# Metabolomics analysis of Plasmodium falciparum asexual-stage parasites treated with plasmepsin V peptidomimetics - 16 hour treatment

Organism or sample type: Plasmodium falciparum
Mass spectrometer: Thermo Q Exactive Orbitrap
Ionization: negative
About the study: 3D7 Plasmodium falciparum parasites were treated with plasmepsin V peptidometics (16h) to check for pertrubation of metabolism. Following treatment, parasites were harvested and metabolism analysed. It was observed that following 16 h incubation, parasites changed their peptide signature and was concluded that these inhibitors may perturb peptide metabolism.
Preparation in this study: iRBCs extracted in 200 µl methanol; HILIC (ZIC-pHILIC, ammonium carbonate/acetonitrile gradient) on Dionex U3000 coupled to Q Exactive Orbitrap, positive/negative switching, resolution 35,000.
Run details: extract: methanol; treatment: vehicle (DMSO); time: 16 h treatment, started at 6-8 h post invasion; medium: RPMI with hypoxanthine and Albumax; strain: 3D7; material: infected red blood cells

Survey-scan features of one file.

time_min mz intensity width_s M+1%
4.57 713.475 1.4e6 19 36
4.57 171.103 8.0e5 11 11
4.59 237.124 8.2e5 6 20
4.59 145.087 4.4e5 5 -
4.60 178.051 5.4e6 5 10
4.60 677.499 3.1e6 7 43
4.60 739.500 2.8e6 6 52
4.60 254.103 1.3e6 4 -
4.60 134.061 1.1e6 6 -
4.60 407.280 9.4e5 4 34
4.60 464.301 5.9e5 4 31
4.60 173.118 4.4e5 6 -
4.62 451.329 3.1e7 4 26
4.62 513.329 1.8e7 4 37
4.62 115.076 1.0e7 4 6
4.62 487.306 6.0e6 5 30
4.62 238.072 2.8e6 4 11
4.62 233.103 1.2e6 4 -
4.62 473.311 1.1e6 4 37
4.62 391.151 1.0e6 4 -
4.62 317.114 9.3e5 4 -
4.62 189.113 9.0e5 4 -
4.62 306.076 5.9e5 5 -
4.62 152.535 5.1e5 5 -
4.62 298.190 4.6e5 4 -
4.62 185.082 4.6e5 4 -
4.62 157.087 4.5e5 6 -
4.62 495.292 4.4e5 4 -
4.62 535.311 4.2e5 5 -
4.62 112.986 3.8e5 44 -
4.63 225.161 1.1e7 11 12
4.63 371.219 1.1e6 4 -
4.63 528.267 7.0e5 4 -
4.63 152.072 6.5e5 5 -
4.63 180.066 5.7e5 4 -
4.63 256.082 4.9e5 4 -
4.63 101.061 3.8e5 6 -
4.66 165.019 4.1e5 25 -
4.70 230.936 5.4e5 102 -
4.73 268.924 2.6e6 79 -
4.73 187.007 5.4e5 35 -
4.74 207.953 3.8e5 116 -
4.79 190.944 4.9e5 118 -
4.81 188.939 3.2e7 161 -
4.81 122.968 1.9e7 142 1
4.81 312.914 5.9e6 147 5
4.81 378.886 1.8e6 123 -
4.81 356.904 1.3e6 76 -
4.81 440.887 9.5e5 107 -
4.81 336.899 4.1e5 151 -
4.84 334.896 1.3e7 145 -
4.84 400.868 1.2e7 174 6
4.84 440.860 3.5e6 172 -
4.85 228.932 2.9e7 150 -
4.85 506.832 2.7e6 176 -
4.85 96.988 5.2e5 128 -
4.87 189.943 9.2e5 130 -
4.88 228.956 5.0e5 130 -
4.90 250.940 5.4e5 80 -
4.93 296.908 3.8e5 104 -
4.95 246.942 5.9e5 123 -
4.98 294.904 1.6e7 146 -
4.98 347.886 3.7e6 175 -
4.98 272.922 2.8e6 122 -
4.98 484.850 1.5e6 175 -
4.98 335.900 5.3e5 134 -
5.01 367.882 2.7e6 174 -
5.03 295.907 6.7e5 118 -
5.06 229.935 7.8e5 125 -
5.07 462.868 4.5e5 106 -
5.09 100.986 1.3e7 169 1
5.12 353.049 4.1e5 94 -
5.14 116.929 3.7e5 174 -
5.17 314.900 4.3e5 76 -
5.22 348.388 3.9e5 175 -
5.28 612.798 2.4e6 175 9
5.28 546.823 9.0e5 176 -
5.29 162.960 8.8e6 51 -
5.29 145.984 8.3e5 81 -
5.45 453.850 3.7e5 123 -
5.60 579.811 6.0e5 154 -
5.82 875.684 3.8e5 122 -
5.85 121.029 1.4e6 20 9
6.12 115.001 6.1e5 98 -
6.23 824.727 1.7e6 173 -
6.23 930.692 9.0e5 172 15
6.23 718.762 8.3e5 172 -
6.25 685.778 5.0e5 128 -
6.43 738.759 4.4e5 140 -
6.56 665.779 5.9e5 165 -
6.67 389.877 4.1e5 169 -
6.86 632.795 4.3e5 138 -
6.90 559.815 5.8e5 161 9
7.32 311.169 3.7e5 44 -
7.35 109.004 5.9e5 141 -
7.42 114.936 5.2e5 38 -
7.48 293.176 1.3e6 40 19
7.51 154.087 8.7e5 10 9
7.53 248.080 1.4e6 25 32
7.54 115.076 2.4e6 6 -
7.54 193.051 2.4e6 6 -
7.54 143.108 2.0e6 30 -
7.54 149.995 9.2e5 120 -
7.54 584.357 7.9e5 6 22
7.54 241.072 7.4e5 15 -
7.54 91.022 6.2e5 7 -
7.54 221.082 5.3e5 33 18
7.54 110.025 4.4e5 6 -
7.54 385.234 3.8e5 7 -
7.56 451.329 1.0e8 5 27
7.56 513.329 6.7e7 5 31
7.56 527.345 3.6e6 5 26
7.56 495.292 2.1e6 5 25
7.56 237.125 2.0e6 9 11
7.56 557.294 1.8e6 5 21
7.56 391.285 1.5e6 4 38
7.56 171.066 1.3e6 4 -
7.56 556.326 1.2e6 4 16
7.56 517.274 5.7e5 6 -
7.56 513.831 5.3e5 4 -
7.56 183.103 5.0e5 7 -
7.56 157.087 5.0e5 5 -
7.56 599.321 4.7e5 4 -
7.56 213.041 4.5e5 4 -
7.56 601.257 4.4e5 4 -
7.56 478.294 4.0e5 5 -
7.56 342.140 3.7e5 4 -
7.57 225.161 1.2e8 4 12
7.57 677.498 3.1e7 4 42
7.57 739.499 3.1e7 4 43
7.57 353.049 2.9e7 4 21
7.57 473.311 7.5e6 5 26
7.57 761.482 3.9e6 5 46
7.57 699.480 3.2e6 5 44
7.57 233.103 3.0e6 6 10
7.57 101.061 3.0e6 4 -
7.57 535.311 2.9e6 5 29
7.57 487.306 2.8e6 6 24
7.57 667.423 2.0e6 4 85
7.57 172.040 1.6e6 4 8
7.57 313.119 1.5e6 5 11
7.57 783.464 1.5e6 4 41
7.57 753.516 1.2e6 4 38
7.57 579.276 9.9e5 5 42
7.57 845.465 9.2e5 4 57
7.57 238.072 8.2e5 4 -
7.57 157.051 8.1e5 4 -
7.57 143.071 7.5e5 6 -
7.57 619.295 7.2e5 5 41
7.57 317.114 6.9e5 3 -
7.57 352.064 6.6e5 4 -
7.57 721.460 6.1e5 4 -
7.57 316.130 6.0e5 3 -
7.57 189.113 5.3e5 4 -
7.57 171.103 5.3e5 6 -
7.57 415.023 5.2e5 4 -
7.57 407.280 5.1e5 3 -
7.57 241.144 4.4e5 6 -
7.57 371.060 4.2e5 3 -
7.57 187.098 4.1e5 5 -
7.57 867.447 4.0e5 5 -
7.57 524.299 3.8e5 4 -
7.57 159.103 3.8e5 4 -
7.57 464.302 3.8e5 3 -
7.57 641.276 3.7e5 6 -
7.57 227.129 3.7e5 6 -
7.59 121.029 4.8e7 4 9
7.59 152.072 2.4e6 4 -
7.59 208.062 1.6e6 4 -
7.59 474.236 1.2e6 4 -
7.59 224.165 1.0e6 4 -
7.59 134.047 9.6e5 4 -
7.59 375.031 9.5e5 5 -
7.59 129.056 7.5e5 5 -
7.59 411.274 7.1e5 4 -
7.59 144.045 6.9e5 4 -
7.59 432.180 6.7e5 3 -
7.59 210.077 6.5e5 4 -
7.59 137.048 5.6e5 3 -
7.59 529.269 5.5e5 3 -
7.59 133.087 5.5e5 6 -
7.59 306.076 5.4e5 4 -
7.59 201.124 5.1e5 3 -
7.59 180.066 4.7e5 4 -
7.59 318.662 4.3e5 4 -
7.59 823.482 4.0e5 3 -
7.61 138.056 1.8e7 6 7
7.61 152.535 7.7e5 4 -
7.61 204.028 6.5e5 6 -
7.61 242.067 6.1e5 5 -
7.61 230.013 4.3e5 6 -
7.61 143.035 4.1e5 4 -
7.65 145.984 6.8e5 101 -
7.75 400.868 8.9e6 118 -
7.75 718.762 8.2e5 122 -
7.76 100.986 9.5e6 14 -
7.76 347.886 3.0e6 119 -
7.79 334.896 8.8e6 116 -
7.79 440.860 2.6e6 117 -
7.79 612.797 2.1e6 123 -
